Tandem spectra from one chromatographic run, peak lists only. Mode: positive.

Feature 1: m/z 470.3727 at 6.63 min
(133.0856,24) (177.1132,7) (221.1342,7) (342.7588,8) (362.2216,16) (370.7379,30) (371.2352,11) (373.2161,33) (451.3618,31) (452.3688,9) (453.3228,9) (461.8365,100) (462.3383,79) (462.8358,21) (464.3141,58) (464.8185,15) (465.3132,8) (468.3898,50)

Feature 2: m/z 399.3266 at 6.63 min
(109.1019,100) (113.0959,62) (133.0904,79) (149.0979,79) (153.0862,68) (187.1427,68) (188.0140,65) (204.0926,76) (211.0789,74) (217.1854,74) (234.1434,65) (274.0574,62) (312.3005,97) (327.1773,82) (337.3094,62) (370.2647,82) (376.2221,62) (397.2960,79)

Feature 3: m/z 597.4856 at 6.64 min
(133.0853,8) (161.1211,6) (177.1119,23) (210.1210,6) (213.2193,5) (221.1384,5) (222.1380,8) (231.1973,5) (257.2474,5) (301.2711,12) (315.2895,9) (377.2045,5) (415.2558,20) (517.3695,22) (518.3663,11) (539.4098,9) (583.4403,100) (584.4489,19)

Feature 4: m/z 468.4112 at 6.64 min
(133.0864,20) (155.0992,4) (177.1124,26) (213.2202,4) (221.1388,11) (257.2469,10) (265.1655,4) (283.1756,26) (301.2723,9) (362.2219,10) (362.7198,4) (363.3133,4) (370.7373,6) (407.3379,4) (451.3625,100) (452.3672,20) (453.3683,4) (462.3325,5)

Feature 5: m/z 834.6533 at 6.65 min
(117.0896,14) (133.0845,49) (134.0902,15) (191.1072,16) (221.1382,17) (255.1986,15) (292.2275,14) (337.2072,15) (365.1372,18) (441.2752,19) (451.3218,20) (469.3198,16) (636.3773,40) (645.9112,15) (751.5010,20) (817.5832,100) (818.5911,77) (819.5850,20)

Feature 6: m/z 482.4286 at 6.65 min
(133.0864,19) (177.1120,12) (183.2109,8) (199.1264,6) (221.1372,9) (265.1624,5) (271.2652,8) (283.1746,57) (284.1791,7) (310.3175,4) (315.2909,7) (384.2412,7) (421.3443,4) (449.3268,6) (461.2721,6) (465.3781,100) (466.3810,36) (467.3805,6)

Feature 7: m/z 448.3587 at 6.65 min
(102.0678,8) (133.0867,10) (254.1399,7) (257.2412,8) (283.1737,9) (340.2108,12) (340.7094,10) (348.7227,22) (349.2194,9) (351.2008,24) (385.3068,9) (431.3169,9) (439.8242,100) (440.3249,45) (440.8315,11) (442.3008,45) (442.8041,21) (443.3048,10)

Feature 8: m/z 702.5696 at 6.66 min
(133.0844,37) (177.1111,28) (201.1523,11) (221.1311,12) (233.0678,10) (271.2610,16) (283.1734,10) (309.1945,10) (327.1990,9) (397.2421,10) (441.2599,11) (503.3048,12) (587.4106,21) (605.4236,54) (606.4276,31) (685.5102,100) (686.5139,42) (687.5075,9)

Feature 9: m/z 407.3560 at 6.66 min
(89.0588,8) (102.0668,8) (127.1468,7) (133.0850,100) (134.0924,8) (144.0795,7) (146.0909,7) (151.0935,7) (155.0987,8) (163.0286,7) (177.1120,50) (195.1215,10) (221.1343,10) (239.1497,45) (240.1562,9) (257.2469,13) (298.2124,7) (363.3063,13)

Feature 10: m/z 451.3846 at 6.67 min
(133.0862,36) (177.1106,40) (221.1371,16) (257.2485,18) (283.1754,33) (301.2715,17) (340.2162,15) (340.7143,18) (348.7235,20) (349.2208,16) (351.2011,34) (362.2223,22) (435.3297,16) (439.8220,36) (440.3251,28) (442.3029,100) (442.8023,57) (443.3032,15)

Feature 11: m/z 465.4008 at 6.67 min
(117.0928,4) (133.0863,31) (169.1927,3) (177.1119,15) (179.1175,3) (195.1228,3) (213.2192,3) (221.1363,5) (227.2376,3) (239.1507,5) (257.2469,18) (265.1640,4) (283.1750,34) (301.2713,9) (407.3365,5) (427.3007,3) (451.3625,100) (452.3654,12)

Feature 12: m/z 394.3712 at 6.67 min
(91.0549,4) (113.1306,7) (133.0863,21) (134.0891,4) (159.1183,4) (177.1135,14) (178.1211,4) (195.1240,100) (196.1278,15) (197.1263,4) (209.1107,5) (227.0818,4) (285.2447,4) (315.2893,8) (377.3275,100) (378.3288,30) (379.3327,10) (392.2915,4)

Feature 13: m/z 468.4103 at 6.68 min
(133.0847,41) (155.1012,12) (175.0998,9) (177.1130,27) (183.2102,11) (221.1379,15) (257.2484,16) (283.1736,47) (284.1739,13) (301.2778,19) (315.2914,10) (362.2197,17) (362.7275,14) (371.2347,11) (451.3614,100) (452.3645,31) (453.3686,9) (466.3810,12)

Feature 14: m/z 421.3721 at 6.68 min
(111.1163,6) (133.0860,35) (151.0967,12) (169.1949,9) (177.1132,20) (213.2228,10) (221.1390,9) (239.1492,82) (240.1507,7) (257.2445,22) (301.2714,9) (331.1742,8) (351.2458,6) (362.6873,6) (380.2475,6) (403.3217,10) (407.3364,100) (408.3440,10)

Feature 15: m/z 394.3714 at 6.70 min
(107.0774,12) (113.1340,9) (133.0855,41) (141.1282,9) (151.0961,8) (177.1128,16) (183.2090,9) (195.1232,100) (196.0725,5) (196.1229,11) (228.1436,6) (271.2655,8) (311.2531,7) (312.2579,10) (357.2892,5) (358.2052,5) (377.3250,92) (378.3277,40)

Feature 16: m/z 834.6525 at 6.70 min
(133.0851,94) (172.0183,30) (219.1182,37) (221.1391,32) (267.1665,48) (275.0787,30) (547.3270,46) (573.3651,37) (584.0256,30) (606.2678,30) (729.5389,28) (737.5058,100) (738.5062,61) (739.5104,35) (817.5891,61) (818.5848,63) (819.5940,41) (827.5522,29)

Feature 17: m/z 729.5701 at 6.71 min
(133.0861,99) (175.0958,20) (177.1134,100) (183.2118,20) (221.1371,27) (227.1987,20) (227.2377,30) (265.1646,27) (271.2614,43) (272.2668,21) (309.1866,18) (310.1912,24) (315.2856,72) (353.2156,33) (441.2679,20) (485.3008,18) (547.3301,39) (685.5093,17)

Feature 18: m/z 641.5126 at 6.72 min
(113.1361,32) (133.0858,100) (177.1124,99) (221.1367,77) (222.1445,28) (227.2361,23) (265.1632,29) (271.2638,33) (315.2877,49) (325.1991,49) (326.2033,22) (337.1020,76) (341.1693,35) (353.2158,23) (371.2252,27) (397.2451,25) (459.2823,52) (460.2879,37)

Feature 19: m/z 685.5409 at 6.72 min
(133.0866,98) (134.0867,24) (177.1113,97) (221.1364,55) (265.1625,35) (271.2596,65) (272.2591,26) (283.2616,26) (289.2714,27) (309.1883,39) (315.2874,48) (328.2129,23) (354.2180,24) (359.3176,31) (369.2315,26) (381.2553,26) (441.2688,27) (503.3077,100)

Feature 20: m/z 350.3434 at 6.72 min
(99.1161,5) (107.0744,5) (115.0858,5) (127.1473,5) (133.0864,8) (151.0957,100) (151.9960,5) (152.1017,7) (182.0671,6) (205.0567,6) (207.1746,6) (257.1174,7) (271.2687,4) (317.0959,5) (331.2703,5) (333.2987,39) (334.3033,7)

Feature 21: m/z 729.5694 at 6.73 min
(131.0661,23) (133.0859,100) (177.1139,57) (183.2099,39) (195.1160,21) (212.1564,23) (221.1351,37) (265.1636,37) (271.2629,28) (283.1733,30) (309.1940,46) (353.2162,43) (358.2444,23) (485.2913,30) (503.3088,34) (547.3339,30) (548.3369,23) (726.4592,36)

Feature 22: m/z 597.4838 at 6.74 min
(133.0856,100) (177.1119,46) (178.1113,20) (183.2101,30) (221.1374,69) (222.1376,23) (265.1623,17) (271.2597,20) (272.2701,16) (283.1748,23) (309.1894,19) (315.2887,64) (325.1908,13) (353.2085,20) (371.2253,15) (415.2540,83) (416.2587,20) (553.4268,19)

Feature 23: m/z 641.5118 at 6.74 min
(133.0848,94) (177.1116,100) (183.2102,35) (221.1376,47) (265.1634,42) (271.2633,48) (272.2670,25) (309.1900,31) (315.2899,25) (325.1981,50) (326.2025,31) (327.1975,25) (337.1021,87) (453.3435,19) (459.2816,54) (509.3937,29) (597.4543,20) (623.4313,21)

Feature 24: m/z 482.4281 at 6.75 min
(133.0856,22) (177.1118,15) (178.1162,2) (183.2091,7) (221.1373,4) (227.2344,3) (239.1488,5) (265.1630,4) (271.2611,3) (283.1754,87) (284.1794,9) (285.1814,3) (315.2899,5) (316.2966,3) (421.3509,3) (465.3784,100) (466.3823,26) (467.3837,6)

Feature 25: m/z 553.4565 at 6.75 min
(113.1319,25) (117.0928,18) (133.0870,75) (141.1637,13) (162.1224,11) (177.1117,67) (178.1131,16) (183.2076,14) (221.1383,19) (271.2644,14) (283.1748,16) (309.1921,13) (315.2894,46) (316.2900,12) (327.2005,22) (371.2260,100) (372.2290,26) (509.4021,14)

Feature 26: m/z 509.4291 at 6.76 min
(133.0858,38) (177.1126,24) (183.2080,8) (214.1152,9) (221.1379,9) (227.2361,8) (239.1472,15) (256.2395,12) (271.2650,9) (272.2667,7) (283.1752,10) (288.1957,7) (309.1925,7) (315.2928,7) (327.2007,100) (328.2027,13) (421.3541,9) (465.3791,8)

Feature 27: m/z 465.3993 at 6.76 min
(109.1040,8) (133.0854,48) (134.0897,14) (166.0911,8) (177.1122,35) (178.1172,15) (239.1492,14) (243.1730,8) (255.2336,9) (265.1620,20) (283.1753,100) (284.1774,24) (295.1509,8) (315.2883,8) (316.1207,8) (443.2845,9) (459.0077,8) (463.2940,10)

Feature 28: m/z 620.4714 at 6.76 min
(139.1324,16) (165.1291,17) (196.1199,16) (217.1591,21) (240.0949,19) (283.2634,27) (321.2405,100) (322.0943,17) (322.2735,85) (323.2720,22) (357.2465,19) (445.3609,16) (450.3045,16) (455.2457,16) (600.4653,43) (602.2457,18) (617.4834,41) (618.4152,19)

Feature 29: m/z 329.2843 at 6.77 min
(107.0840,10) (109.1020,13) (121.1008,32) (123.1179,19) (135.1168,31) (137.1311,15) (149.0593,15) (149.1313,17) (177.1646,8) (219.2103,100) (220.2145,13) (237.2218,100) (238.2262,23) (239.2264,7) (255.2303,14) (286.2805,8) (311.2581,41) (312.2600,14)

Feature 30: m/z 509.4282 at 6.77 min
(133.0864,78) (135.1019,10) (177.1109,60) (178.1119,13) (183.2115,43) (221.1404,23) (227.2357,20) (239.1459,19) (255.2281,14) (265.1692,9) (283.1767,10) (309.1880,14) (315.2856,11) (316.2932,9) (327.2016,100) (328.2026,15) (348.2396,21) (485.7887,9)

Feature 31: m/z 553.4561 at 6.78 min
(95.0844,12) (117.0896,14) (127.1480,14) (133.0859,100) (177.1101,42) (178.1163,14) (183.2082,28) (207.1374,11) (221.1349,21) (227.2421,14) (265.1676,15) (271.2633,23) (315.2884,49) (362.2216,12) (371.2262,77) (372.2257,27) (373.2268,12) (535.3971,15)

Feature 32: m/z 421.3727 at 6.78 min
(111.0711,7) (113.1326,8) (127.1491,10) (133.0859,62) (145.0953,7) (151.0999,9) (164.9452,7) (177.1095,17) (183.2079,9) (188.1040,10) (195.1221,20) (215.1305,8) (239.1494,100) (240.1516,22) (271.2628,11) (351.2458,10) (378.3268,11) (419.2736,8)

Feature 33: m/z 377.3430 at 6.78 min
(111.1130,5) (113.1303,7) (127.1423,6) (128.1486,5) (133.0856,53) (134.0889,6) (142.0793,7) (145.9515,5) (151.0947,14) (155.1447,5) (175.1537,6) (177.1125,12) (195.1217,100) (196.1295,6) (203.0488,6) (203.1168,6) (240.0426,6) (312.1002,6)

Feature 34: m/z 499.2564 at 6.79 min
(105.0336,11) (123.0431,2) (177.0913,100) (178.0950,8) (377.1957,13) (378.1990,2)

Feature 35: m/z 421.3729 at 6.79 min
(129.0190,8) (133.0863,46) (134.0916,7) (151.0961,8) (157.0126,9) (177.1134,24) (183.2076,7) (185.0800,16) (195.1234,8) (213.0782,15) (217.0343,7) (239.1490,100) (240.1546,15) (259.1527,14) (273.0956,12) (329.1589,13) (361.2230,11) (377.3235,9)

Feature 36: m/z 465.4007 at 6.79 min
(105.0697,8) (117.0899,5) (127.1490,7) (133.0859,32) (134.0888,5) (159.1196,5) (177.1124,30) (183.2099,21) (195.1225,9) (221.1380,11) (239.1509,12) (255.2293,6) (271.2624,11) (272.2601,7) (283.1758,100) (284.1785,17) (316.2868,7) (435.3523,10)

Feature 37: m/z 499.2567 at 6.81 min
(105.0335,12) (123.0444,2) (177.0917,100) (178.0944,11) (377.1955,14) (378.1992,2)

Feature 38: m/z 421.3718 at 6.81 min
(111.0073,23) (129.0181,15) (133.0858,43) (139.0002,12) (151.0964,18) (157.0144,14) (177.1124,22) (183.2105,11) (185.0812,33) (195.1230,10) (213.0735,13) (217.0341,16) (239.1496,100) (240.1520,15) (259.1557,22) (260.1579,11) (329.1582,14) (377.3334,11)

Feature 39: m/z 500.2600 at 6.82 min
(105.0334,24) (106.0375,3) (123.0440,6) (177.0916,100) (178.0941,15) (377.1967,17) (378.2004,4)

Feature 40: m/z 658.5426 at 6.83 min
(133.0865,19) (177.1125,16) (178.1186,4) (183.2102,13) (221.1374,15) (265.1643,5) (271.2635,12) (272.2704,4) (315.2890,6) (353.2143,4) (415.2614,5) (459.2806,32) (460.2836,9) (553.4307,4) (623.4776,4) (641.4832,100) (642.4846,36) (643.4883,8)

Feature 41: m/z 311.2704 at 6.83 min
(141.1116,52) (149.0227,100) (207.2117,73) (269.0968,57) (273.0873,45) (276.0721,48) (295.2703,48) (309.1282,45) (309.1672,48) (309.7561,45)

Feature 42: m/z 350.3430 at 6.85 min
(107.0697,3) (127.1445,4) (133.0606,4) (133.0851,6) (141.1636,4) (151.0967,100) (151.1246,4) (152.1022,10) (153.0988,4) (179.0829,3) (183.2064,3) (205.0794,4) (207.0172,5) (248.0336,4) (265.2785,3) (313.1934,4) (333.3010,32) (334.3086,9)

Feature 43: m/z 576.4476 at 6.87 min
(119.0827,27) (139.1113,24) (187.1508,25) (227.1267,28) (241.2144,26) (265.2558,25) (274.1726,24) (276.1580,24) (291.2019,26) (299.2775,25) (363.2627,25) (395.3647,93) (396.3710,70) (413.3778,100) (414.3814,80) (495.7900,27) (556.4404,29) (573.4707,36)

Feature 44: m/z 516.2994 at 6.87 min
(105.0337,18) (106.0377,2) (123.0419,2) (177.0907,100) (178.0950,8) (377.1949,16) (378.1965,4)

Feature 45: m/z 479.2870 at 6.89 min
(133.0878,10) (177.1113,11) (183.2087,4) (195.1265,4) (221.1377,8) (239.1502,2) (241.2193,2) (265.1624,2) (283.1745,58) (284.1777,3) (315.2913,5) (399.3080,23) (400.3102,4) (465.3783,100) (466.3808,7)

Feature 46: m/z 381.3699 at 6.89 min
(109.1040,34) (111.1151,22) (133.0998,30) (145.1016,100) (147.1155,29) (148.1194,23) (151.1026,22) (160.1193,30) (171.1208,31) (173.1318,42) (189.1635,23) (196.1302,26) (201.1623,20) (227.1746,29) (241.1938,32) (255.2101,33) (271.2367,22) (315.3033,43)

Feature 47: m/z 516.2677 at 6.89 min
(105.0330,20) (106.0377,3) (111.0438,2) (123.0431,6) (143.0192,2) (177.0913,100) (178.0942,11) (183.1040,2) (377.1970,21) (378.1971,4) (516.2628,4)

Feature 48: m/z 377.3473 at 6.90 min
(99.1121,5) (105.0686,5) (129.0527,5) (133.0856,37) (134.0887,11) (151.0973,12) (177.1107,21) (183.2148,6) (195.1221,100) (196.1217,14) (201.1156,5) (267.1308,6) (277.2130,5) (281.2419,14) (319.1857,5) (322.2477,6) (359.2535,5) (374.7505,6)

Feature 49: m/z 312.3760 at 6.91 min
(105.0358,88) (107.0825,52) (125.1304,45) (149.0243,93) (149.0585,93) (171.0132,48) (190.9973,52) (209.2257,48) (227.2427,100) (229.2216,50) (259.2033,45) (277.1832,48) (303.1941,45) (307.0733,45)

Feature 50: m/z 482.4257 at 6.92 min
(133.0862,20) (161.1152,2) (177.1125,17) (178.1139,2) (183.2106,9) (195.1201,3) (221.1374,4) (239.1479,4) (265.1656,2) (271.2620,3) (283.1758,68) (284.1780,7) (315.2913,3) (400.3098,2) (465.3788,100) (466.3803,30) (467.3835,7)

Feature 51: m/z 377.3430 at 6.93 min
(89.0569,5) (106.0337,5) (107.0690,5) (110.1072,6) (114.9834,5) (117.0886,5) (120.0806,6) (133.0861,44) (134.0898,6) (151.0956,5) (166.0859,5) (177.1133,7) (185.2166,6) (195.1221,100) (196.1227,14) (277.2957,5) (330.1942,5) (333.3012,5)

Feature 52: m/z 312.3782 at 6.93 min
(125.0926,28) (135.0553,42) (149.0590,100) (151.1124,36) (157.1196,33) (217.1912,33) (231.2108,31) (240.1287,28) (266.1924,34) (272.2633,30) (274.8940,31) (277.2199,31) (295.2191,30) (296.2038,28) (296.2722,33)

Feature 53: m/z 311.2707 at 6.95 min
(97.0623,69) (121.1046,88) (133.0836,72) (135.0413,59) (149.0121,63) (149.0688,81) (197.0229,63) (199.0542,69) (229.0424,69) (231.1353,63) (239.0947,75) (240.1072,66) (278.2501,63) (302.1586,84) (309.1337,100)

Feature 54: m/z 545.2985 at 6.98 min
(117.0155,36) (142.9371,100) (157.1046,36) (161.0944,35) (209.1078,36) (211.1367,35) (243.1792,32) (243.2164,33) (311.1490,33) (327.2513,40) (353.2688,39) (377.2649,50) (422.2876,43) (425.3220,37) (457.2118,40) (466.4077,60) (468.9686,37) (509.3866,49)

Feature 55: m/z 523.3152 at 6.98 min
(105.0344,2) (177.1129,3) (221.1420,2) (271.2615,4) (273.1728,2) (283.1732,2) (315.2883,4) (327.2032,12) (328.2079,4) (421.3528,2) (423.3651,3) (443.3336,71) (444.3374,15) (445.3389,5) (509.4049,25) (510.4076,5) (521.2144,100) (521.3580,2)

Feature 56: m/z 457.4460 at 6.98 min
(95.0863,7) (108.0888,7) (109.1012,17) (111.1151,11) (137.1330,8) (139.1137,7) (177.0948,7) (192.1806,7) (195.0249,10) (201.1663,7) (211.2053,71) (229.2157,100) (230.2218,13) (232.1150,7) (247.2334,20) (263.2347,7) (421.3446,9) (423.3766,7)

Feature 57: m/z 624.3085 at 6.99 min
(105.0327,42) (106.0399,15) (163.0752,100) (164.0787,12) (164.1189,9) (221.1154,37) (367.8776,10) (369.1342,15) (373.2702,10) (383.1916,10) (420.2488,10) (421.2520,9) (536.3727,10) (604.4431,10) (609.4539,9) (621.3733,9) (621.4222,17) (622.0256,12)

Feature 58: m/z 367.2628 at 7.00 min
(105.0370,4) (107.0886,4) (127.9933,5) (130.9978,4) (173.0089,5) (185.0084,5) (211.2089,5) (221.1145,5) (223.1319,5) (243.0910,6) (284.1377,5) (285.1335,16) (303.1479,9) (321.1532,7) (339.1643,6) (346.1642,8) (365.1356,100) (365.2635,7)

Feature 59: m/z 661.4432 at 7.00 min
(177.1132,30) (222.1062,48) (239.1456,25) (263.1360,24) (265.1664,31) (293.2310,27) (320.1846,25) (321.1077,37) (324.1922,26) (350.7242,26) (364.1918,27) (377.2041,58) (443.3320,100) (444.3362,26) (449.2600,26) (640.4211,25) (658.4291,31) (658.4954,30)

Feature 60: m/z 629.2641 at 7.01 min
(111.0816,31) (115.0730,30) (133.1020,37) (155.9854,33) (163.0778,50) (179.1442,33) (189.0160,30) (221.1395,47) (245.1583,31) (261.1080,87) (306.2588,36) (429.3759,100) (447.3689,49) (448.2777,31) (448.3930,47) (450.2794,34) (453.8344,31) (623.4486,56)

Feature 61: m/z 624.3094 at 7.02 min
(105.0338,25) (106.0440,6) (163.0756,100) (164.0789,21) (177.1116,6) (199.1721,6) (221.1156,25) (229.1448,6) (325.2074,7) (369.1377,9) (370.2535,6) (377.2604,7) (419.3325,8) (427.1735,10) (429.3757,16) (605.4245,6) (607.2582,7) (621.4444,6)

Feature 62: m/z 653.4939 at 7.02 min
(125.0371,35) (133.0847,91) (134.0901,51) (137.1347,32) (221.1354,32) (255.2114,35) (261.1131,47) (305.1673,39) (309.2751,42) (333.1889,35) (337.1044,100) (338.1038,35) (366.1410,56) (388.2602,33) (397.1444,33) (644.9594,74) (645.4418,50) (650.4436,42)

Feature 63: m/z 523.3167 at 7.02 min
(105.0320,6) (123.0774,3) (221.1338,4) (227.1575,3) (271.2624,5) (283.1696,3) (295.7042,3) (297.0566,3) (327.2014,7) (406.2293,3) (443.3329,12) (444.3375,3) (465.6853,3) (506.3511,3) (509.4029,32) (510.4008,5) (521.2147,100) (521.3433,3)

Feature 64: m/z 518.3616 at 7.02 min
(105.0322,23) (106.0365,4) (123.0434,7) (166.0860,3) (177.0907,100) (178.0939,15) (179.0936,6) (191.1348,3) (220.1726,3) (239.1464,7) (377.1960,20) (378.1999,9) (421.3464,6) (421.7584,4) (422.3575,8) (438.3826,5) (439.3814,4) (499.2474,3)

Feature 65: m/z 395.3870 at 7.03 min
(105.0701,10) (111.1173,7) (133.0864,27) (145.1007,25) (151.0976,12) (157.1019,9) (159.1180,23) (173.1323,8) (177.1121,10) (195.1227,100) (196.1268,12) (199.1476,8) (227.1772,9) (255.2119,8) (287.2730,7) (377.3257,77) (378.3264,32) (379.3315,9)

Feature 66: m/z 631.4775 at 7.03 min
(124.0786,11) (133.0866,26) (177.1138,30) (221.1382,12) (258.1258,10) (261.1083,23) (326.2718,11) (333.1743,9) (337.1048,19) (341.2867,11) (357.2328,10) (409.1273,33) (410.1287,11) (507.2027,11) (616.4781,10) (625.4210,10) (629.2353,100) (629.3987,17)

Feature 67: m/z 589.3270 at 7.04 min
(133.0873,100) (157.0872,51) (164.1088,47) (168.1060,43) (177.1142,49) (188.1013,49) (199.1272,55) (245.1427,45) (277.1767,47) (283.2622,49) (299.1814,53) (306.2518,53) (399.2231,45) (402.7265,45) (469.3681,61) (510.3315,80) (521.2175,63) (562.0060,51)

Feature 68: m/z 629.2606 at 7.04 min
(105.0330,35) (113.1340,36) (133.0871,58) (161.1146,54) (164.1546,35) (168.1060,35) (177.0867,44) (177.1085,100) (198.0653,38) (212.1375,39) (221.1380,67) (331.2067,60) (349.7746,57) (356.0802,35) (447.3351,36) (622.9431,87) (623.4373,83) (623.9327,50)

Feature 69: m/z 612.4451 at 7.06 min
(124.0807,19) (133.0852,38) (177.1122,18) (255.2049,22) (311.2543,26) (395.3656,92) (396.3695,40) (487.3630,20) (531.3888,60) (532.3846,20) (533.3830,24) (600.9259,22) (601.4302,18) (603.3920,17) (609.4362,100) (609.9370,82) (610.4411,61) (610.9438,29)

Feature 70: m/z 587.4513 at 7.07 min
(115.0729,25) (133.0866,57) (197.2267,30) (265.1641,27) (293.2139,25) (311.2587,32) (371.7889,21) (393.8098,20) (509.4073,70) (510.4108,21) (570.4014,28) (578.9109,100) (579.4116,94) (579.9176,35) (581.3837,24) (584.2585,24) (584.4396,26) (585.4505,21)

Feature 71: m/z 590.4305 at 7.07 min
(102.0691,11) (124.0785,15) (133.0853,12) (134.0900,12) (333.1871,10) (411.3661,13) (427.2923,9) (509.4057,25) (511.4077,9) (578.9092,20) (579.4103,21) (579.9193,17) (581.3848,22) (581.9008,21) (587.4241,100) (587.9282,99) (588.4265,49) (588.9261,24)

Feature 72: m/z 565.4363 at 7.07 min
(102.0677,44) (127.1467,14) (133.0863,61) (177.1121,33) (211.1019,15) (221.1369,26) (265.1668,14) (377.2794,16) (482.4013,20) (487.3581,44) (488.3626,44) (556.8972,100) (557.4006,66) (557.8981,28) (557.9596,15) (558.9462,16) (559.3752,35) (562.3571,22)

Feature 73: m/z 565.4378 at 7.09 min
(133.0857,48) (144.0758,9) (177.1137,11) (284.2281,9) (377.2175,9) (402.8062,10) (413.2921,12) (459.2809,9) (487.3564,12) (548.3859,11) (556.9002,100) (557.3992,71) (557.9034,19) (558.4037,15) (559.3790,28) (559.8799,13) (560.3884,12) (563.3482,9)

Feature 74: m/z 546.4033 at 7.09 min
(133.0859,12) (309.1924,9) (371.7890,11) (436.7763,9) (460.0603,8) (534.8850,40) (535.3864,39) (535.8858,19) (536.3724,8) (537.3666,21) (537.8675,16) (538.3701,11) (543.3438,12) (543.3991,100) (543.8994,87) (544.2827,10) (544.4011,59) (544.9014,11)

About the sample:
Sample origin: Homo sapiens
MS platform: maXis
Material: skin swab
Title: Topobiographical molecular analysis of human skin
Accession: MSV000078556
